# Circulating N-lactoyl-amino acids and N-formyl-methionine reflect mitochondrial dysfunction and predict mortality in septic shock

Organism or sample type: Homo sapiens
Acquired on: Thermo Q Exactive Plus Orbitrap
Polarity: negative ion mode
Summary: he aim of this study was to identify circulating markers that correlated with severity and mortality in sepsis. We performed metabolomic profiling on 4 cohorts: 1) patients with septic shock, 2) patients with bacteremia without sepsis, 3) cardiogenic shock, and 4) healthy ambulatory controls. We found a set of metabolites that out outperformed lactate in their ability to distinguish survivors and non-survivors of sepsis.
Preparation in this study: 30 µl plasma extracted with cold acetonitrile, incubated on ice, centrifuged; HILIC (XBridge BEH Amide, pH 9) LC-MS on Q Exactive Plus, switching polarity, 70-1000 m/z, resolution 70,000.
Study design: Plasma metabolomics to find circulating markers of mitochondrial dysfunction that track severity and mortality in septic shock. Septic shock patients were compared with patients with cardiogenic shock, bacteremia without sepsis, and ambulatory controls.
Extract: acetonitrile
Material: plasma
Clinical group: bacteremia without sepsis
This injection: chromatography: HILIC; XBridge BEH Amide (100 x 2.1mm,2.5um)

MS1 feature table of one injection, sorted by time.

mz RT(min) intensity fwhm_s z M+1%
197.155 1.45 6.3e5 5 - -
419.208 1.45 6.1e5 4 - -
291.125 1.45 5.7e5 4 - -
224.564 1.45 5.1e5 4 - -
156.067 1.45 4.9e5 6 - -
112.986 1.45 4.3e5 5 - -
185.155 1.45 4.2e5 5 - -
583.256 1.45 4.0e5 4 - -
297.244 1.45 3.5e5 4 - -
329.176 1.45 3.5e5 8 - -
212.075 1.45 3.3e5 118 - -
223.798 1.45 2.8e5 4 - -
312.823 1.45 2.4e5 14 - -
126.017 1.45 2.3e5 5 - -
146.061 1.45 1.8e5 5 - -
269.212 1.45 1.5e5 5 - -
234.976 1.45 1.5e5 42 - -
87.045 1.47 5.7e5 8 - -
892.607 1.47 5.4e5 6 1 64
195.139 1.47 5.3e5 6 - -
127.897 1.47 4.8e5 6 - -
214.833 1.47 3.3e5 5 - -
194.015 1.47 2.9e5 7 - -
890.592 1.47 2.6e5 5 - -
232.059 1.47 1.8e5 8 - -
593.479 1.49 4.2e5 10 1 33
260.023 1.49 3.4e5 8 - -
205.123 1.49 3.3e5 5 - -
331.192 1.49 2.6e5 6 - -
93.035 1.49 2.6e5 9 - -
159.118 1.49 2.5e5 6 - -
133.992 1.49 1.7e5 6 - -
138.028 1.49 1.5e5 8 - -
241.181 1.49 1.3e5 9 - -
851.594 1.49 1.3e5 10 - -
577.484 1.49 7.4e4 8 - -
90.010 1.49 6.4e4 70 - -
191.058 1.51 6.9e5 5 - -
85.005 1.51 6.5e5 13 - -
221.155 1.51 5.5e5 8 - -
823.561 1.51 5.5e5 8 1 59
196.025 1.51 5.5e5 6 - -
192.981 1.51 4.9e5 10 - -
433.009 1.51 4.3e5 5 - -
132.929 1.51 4.1e5 12 - -
157.087 1.51 4.1e5 10 - -
772.529 1.51 4.0e5 5 1 32
595.494 1.51 3.9e5 9 1 34
790.538 1.51 3.9e5 6 - -
838.561 1.51 3.8e5 7 - -
774.544 1.51 3.7e5 7 1 56
373.275 1.51 3.0e5 7 - -
847.560 1.51 3.0e5 7 - -
462.171 1.51 2.6e5 6 - -
309.171 1.51 2.6e5 8 - -
162.020 1.51 2.5e5 6 - -
419.090 1.51 1.7e5 8 - -
93.400 1.51 1.4e5 8 - -
146.926 1.51 1.2e5 8 - -
423.240 1.51 1.2e5 14 - -
93.512 1.51 9.2e4 7 - -
750.544 1.53 7.4e5 7 1 50
746.513 1.53 7.0e5 7 1 40
122.036 1.53 5.7e5 7 - -
93.015 1.53 5.0e5 5 - -
352.096 1.53 4.6e5 6 - -
463.192 1.53 4.3e5 6 - -
381.112 1.53 3.3e5 6 - -
91.281 1.53 3.1e5 7 - -
94.041 1.53 2.7e5 6 - -
445.333 1.53 2.5e5 7 - -
155.071 1.53 2.4e5 6 - -
108.020 1.53 2.1e5 7 - -
83.274 1.53 1.8e5 5 - -
220.147 1.53 1.7e5 5 - -
239.165 1.53 1.6e5 9 - -
107.038 1.53 1.2e5 6 - -
853.615 1.53 1.1e5 8 - -
202.042 1.53 9.7e4 6 - -
148.924 1.53 9.5e4 9 - -
766.539 1.55 7.6e5 7 1 61
82.041 1.55 3.8e5 6 - -
814.561 1.55 3.3e5 7 1 44
443.129 1.55 2.8e5 6 - -
724.525 1.55 2.7e5 5 - -
90.734 1.55 2.6e5 7 - -
113.018 1.55 2.5e5 5 - -
163.076 1.55 2.3e5 10 - -
611.201 1.55 2.2e5 5 - -
393.113 1.55 2.1e5 6 - -
395.129 1.55 1.9e5 6 - -
173.072 1.55 1.6e5 13 - -
164.058 1.55 1.4e5 8 - -
147.118 1.55 1.3e5 6 - -
209.118 1.55 1.2e5 13 - -
90.732 1.55 1.2e5 6 - -
90.845 1.55 1.0e5 5 - -
591.463 1.55 1.0e5 8 - -
246.075 1.57 6.8e5 6 - -
84.009 1.57 6.5e5 8 - -
